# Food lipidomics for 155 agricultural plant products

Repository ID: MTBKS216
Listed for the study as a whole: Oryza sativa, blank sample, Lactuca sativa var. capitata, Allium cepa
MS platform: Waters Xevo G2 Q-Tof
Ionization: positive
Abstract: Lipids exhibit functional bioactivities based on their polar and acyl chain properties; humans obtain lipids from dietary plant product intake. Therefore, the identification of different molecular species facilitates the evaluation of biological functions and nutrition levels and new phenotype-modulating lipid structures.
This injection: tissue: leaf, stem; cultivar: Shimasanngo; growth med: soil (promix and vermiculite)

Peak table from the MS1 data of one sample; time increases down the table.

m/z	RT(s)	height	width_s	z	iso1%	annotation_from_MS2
956.631	222	9.1e4	7	-	-
551.423	222	8.2e4	7	1	44
568.427	222	2.6e4	7	1	56
726.505	222	2.5e4	9	-	-
758.497	222	7.4e3	7	-	-
597.486	222	4.0e3	13	-	-
709.481	222	2.9e3	11	-	-
772.541	222	2.1e3	7	-	-
822.567	222	1.9e3	7	1	53
848.580	224	6.1e3	13	1	40
424.791	224	6.1e3	9	2	49
700.487	224	5.9e3	15	-	-
713.493	224	4.8e3	15	-	-
714.550	227	1.5e5	6	1	47
1489.079	227	2.9e4	9	-	-
552.500	227	8.4e3	9	-	-
792.560	229	3.1e6	6	1	53
780.551	229	4.2e5	11	1	49	PC 36:5, C44H78NO8P [M+H]+
613.481	229	3.2e5	6	-	-	C39H64O5 [M+H]+
775.534	229	3.5e4	6	1	51
615.487	229	3.3e4	6	-	-
335.257	229	2.8e4	9	-	-
595.472	229	1.9e4	6	1	40
833.588	229	1.7e4	9	-	-
1555.086	229	1.2e4	13	-	-
783.562	229	1.1e4	11	-	-
812.555	229	9.8e3	7	-	-
1539.068	229	5.1e3	11	-	-
814.560	229	1.9e3	17	-	-
702.505	231	5.8e4	9	1	43
1465.027	231	3.1e4	9	1	81
1477.037	231	1.6e4	11	-	-
862.568	231	1.1e4	7	-	-
601.519	231	3.3e3	11	-	-
744.540	231	2.3e3	9	-	-
932.629	233	7.2e5	9	1	52
768.559	233	2.1e5	9	1	49
549.486	233	1.2e5	13	1	39
738.519	233	1.2e5	11	-	-	PG 32:1, C38H73O10P [M+NH4]+
721.500	233	6.5e4	13	1	43
730.535	233	1.3e4	9	-	-
429.371	233	1.2e4	9	-	-
838.569	233	1.1e4	7	-	-
753.551	233	1.0e4	11	-	-
1459.011	233	9.0e3	11	-	-
806.567	233	8.5e3	15	1	44
313.274	233	3.2e3	7	-	-
1519.085	233	2.9e3	7	1	112
752.530	233	2.0e3	9	-	-
958.645	235	7.6e4	7	-	-
764.541	235	6.4e4	7	1	44
575.501	235	4.7e4	7	1	41
747.514	235	3.2e4	11	-	-
699.559	235	1.5e4	9	-	-
1441.029	235	1.2e4	9	1	96
877.653	235	8.9e3	7	-	-
911.664	235	7.6e3	7	-	-
1508.098	235	2.8e3	13	-	-
756.551	238	2.5e6	9	1	47	PC 34:3, C42H78NO8P [M+H]+
551.501	238	1.6e5	9	1	37
1512.101	238	9.0e4	7	1	87
723.514	238	7.7e4	9	1	43
1479.064	238	6.7e4	9	1	89
756.858	238	1.5e4	7	-	-
1505.075	238	1.1e4	13	1	47
908.629	238	1.0e4	9	1	49
760.561	238	8.5e3	9	-	-
1446.038	238	5.4e3	7	-	-
1461.021	238	4.6e3	17	1	53
756.776	238	3.5e3	9	-	-
1536.084	238	2.7e3	9	1	98
790.555	238	2.5e3	13	-	-
1488.047	238	2.1e3	22	-	-
714.504	240	8.6e5	9	1	43	PE 34:3, C39H72NO8P [M+H]+
794.575	240	4.1e5	6	1	49
1429.010	240	1.0e5	13	-	-
742.537	240	8.2e4	11	1	48
1470.054	240	6.7e4	11	1	89
615.497	240	4.4e4	6	1	44
1491.050	240	2.9e4	6	1	98
1437.017	240	2.4e4	7	-	-
728.520	240	2.1e4	13	1	42
1538.114	240	1.1e4	11	1	93
1484.071	240	6.3e3	6	1	69
1494.054	240	5.5e3	9	1	55
815.610	240	1.9e3	15	-	-
782.566	242	5.5e5	10	1	47
766.556	242	8.1e4	6	1	44
577.517	242	6.8e4	8	1	39
749.530	242	4.2e4	6	1	40
704.520	242	2.6e4	10	1	43
1464.037	242	1.7e4	6	1	42
1497.073	242	1.6e4	8	1	108
1443.041	242	1.2e4	8	1	74
1455.028	242	6.0e3	13	1	74
1531.092	242	5.2e3	11	1	98
688.495	242	2.6e3	28	-	-
800.581	242	2.5e3	15	-	-
1525.088	242	2.4e3	6	1	90
1544.097	242	1.8e3	20	-	-
